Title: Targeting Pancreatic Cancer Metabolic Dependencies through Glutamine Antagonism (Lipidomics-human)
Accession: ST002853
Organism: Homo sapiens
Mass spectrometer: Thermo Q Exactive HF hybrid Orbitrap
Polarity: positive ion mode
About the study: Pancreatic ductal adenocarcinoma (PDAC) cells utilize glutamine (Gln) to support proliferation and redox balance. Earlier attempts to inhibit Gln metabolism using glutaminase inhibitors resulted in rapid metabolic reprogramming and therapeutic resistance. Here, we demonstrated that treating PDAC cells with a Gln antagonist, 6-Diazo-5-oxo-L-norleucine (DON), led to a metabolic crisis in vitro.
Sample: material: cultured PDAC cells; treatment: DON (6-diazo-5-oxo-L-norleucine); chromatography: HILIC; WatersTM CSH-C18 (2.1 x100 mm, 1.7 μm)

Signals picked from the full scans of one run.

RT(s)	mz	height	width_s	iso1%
1135	212.0403	3.1e4	41	-
1135	121.4676	2.6e4	8	-
1135	123.0164	2.5e4	30	-
1135	121.5114	2.5e4	18	-
1149	212.1514	3.0e4	22	-
1153	121.5134	2.7e4	24	-
1154	138.9877	2.7e4	22	-
1154	77.7656	2.3e4	11	-
1156	138.9882	2.9e4	47	-
1159	121.5117	2.6e4	13	-
1160	121.4682	2.7e4	12	-
1161	257.9324	9.9e4	22	-
1161	234.1002	2.4e4	22	-
1161	225.0519	2.3e4	28	-
1163	226.0862	6.2e4	22	-
1163	129.1025	3.2e4	24	-
1163	77.7422	2.4e4	8	-
1164	88.0876	5.6e4	33	-
1164	169.0948	3.3e4	24	-
1164	199.1169	3.1e4	24	-
1166	130.0975	4.1e4	29	-
1166	212.1501	3.4e4	36	-
1166	98.0092	3.2e4	61	-
1166	139.0473	3.0e4	61	-
1166	123.0649	2.7e4	36	-
1167	191.1027	4.5e4	25	-
1170	212.0387	3.2e4	21	-
1170	121.4690	2.4e4	7	-
1172	128.0708	3.9e4	51	-
1177	121.4698	2.4e4	12	-
1179	110.0604	4.1e4	416	-
1181	99.0922	8.5e4	141	-
1181	154.9479	4.0e4	269	-
1182	252.1627	6.5e4	22	21
1183	97.9748	2.6e4	18	-
1183	212.0406	2.6e4	18	-
1183	138.9891	2.4e4	29	-
1185	195.9261	2.4e4	302	-
1186	123.0165	2.3e4	15	-
1190	121.5119	2.6e4	6	-
